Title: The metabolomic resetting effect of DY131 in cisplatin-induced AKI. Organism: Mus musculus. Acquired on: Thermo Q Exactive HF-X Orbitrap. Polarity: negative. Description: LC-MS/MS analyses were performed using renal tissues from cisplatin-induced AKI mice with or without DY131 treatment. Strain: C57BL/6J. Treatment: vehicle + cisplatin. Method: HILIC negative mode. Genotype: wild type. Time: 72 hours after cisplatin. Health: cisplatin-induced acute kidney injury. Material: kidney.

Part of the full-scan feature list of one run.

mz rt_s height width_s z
236.092 192 1.8e5 6 -
70.945 192 1.7e5 5 -
359.186 193 4.0e4 5 -
237.090 194 2.3e5 5 -
238.075 194 1.7e5 4 -
172.020 194 1.5e5 6 -
149.044 194 1.3e5 15 -
168.913 194 1.3e5 5 -
845.630 194 1.2e5 9 -
214.019 194 1.2e5 4 -
367.140 194 1.0e5 5 -
847.638 194 9.8e4 9 1
164.996 194 6.9e4 6 -
819.616 194 6.2e4 7 -
160.867 194 4.8e4 7 -
169.833 194 4.6e4 5 -
340.081 194 4.3e4 4 -
149.995 195 2.0e5 16 -
248.092 195 1.2e5 21 -
331.139 195 1.2e5 4 -
204.033 195 8.5e4 13 -
230.024 195 8.5e4 7 -
107.035 195 4.4e4 11 -
178.050 196 5.2e4 6 -
137.939 197 2.2e5 6 -
552.272 197 1.4e5 3 -
253.092 197 1.3e5 7 -
231.969 197 8.4e4 6 -
371.207 197 6.3e4 4 -
157.979 197 5.5e4 4 -
311.168 198 1.9e5 15 1
155.982 198 1.5e5 6 -
85.028 198 1.5e5 6 -
326.110 198 1.3e5 8 -
528.273 198 1.2e5 5 -
96.959 198 1.1e5 4 -
605.369 198 1.0e5 4 -
88.003 198 9.5e4 21 -
126.030 198 7.2e4 8 -
342.094 198 7.1e4 6 -
497.287 198 6.2e4 11 -
166.993 198 6.1e4 6 -
80.964 198 5.0e4 9 -
293.175 198 4.7e4 9 -
365.121 198 4.4e4 5 -
256.013 198 2.8e5 6 -
246.080 198 2.6e5 6 -
180.027 198 2.5e5 7 -
197.056 198 2.2e5 7 -
177.039 198 2.1e5 10 -
131.034 198 2.0e5 7 -
110.035 198 1.9e5 5 -
102.018 198 1.8e5 16 -
687.543 198 1.7e5 6 -
128.034 198 1.6e5 13 -
798.576 198 1.4e5 5 -
159.029 198 1.2e5 6 -
309.170 198 8.1e4 10 -
290.051 198 7.8e4 6 -
295.024 198 7.8e4 6 -
138.969 198 7.3e4 7 -
194.012 198 6.5e4 6 -
235.973 198 5.6e4 7 -
210.023 198 5.6e4 4 -
283.083 198 5.2e4 9 -
154.036 198 5.0e4 6 -
142.025 198 4.9e4 8 -
109.039 199 2.6e5 14 -
276.072 199 2.6e5 8 -
219.038 199 2.2e5 6 -
327.181 199 1.7e5 37 1
114.018 199 1.7e5 7 -
764.556 199 1.1e5 6 1
254.015 199 1.0e5 19 -
106.040 199 9.6e4 9 -
685.527 199 8.9e4 5 -
86.023 199 7.9e4 29 -
514.284 199 7.8e4 4 -
606.879 199 5.4e4 7 -
303.232 200 1.1e5 6 -
179.037 200 1.0e5 7 -
240.035 200 8.9e4 8 -
234.975 200 7.2e4 6 -
125.034 200 6.9e4 18 -
148.039 200 6.8e4 7 -
356.219 201 2.1e5 5 -
127.014 201 6.5e4 14 -
143.107 201 6.1e4 7 -
289.067 201 4.5e4 7 -
73.028 201 3.8e4 8 -
871.691 202 2.6e5 6 1
845.629 202 9.1e4 4 -
94.029 202 4.0e4 9 -
325.183 203 1.2e5 15 -
297.152 203 1.2e5 16 -
843.658 203 1.2e5 5 -
278.050 203 1.1e5 5 -
239.039 203 1.1e5 5 -
969.713 204 2.4e5 4 -
242.139 204 2.3e5 4 -
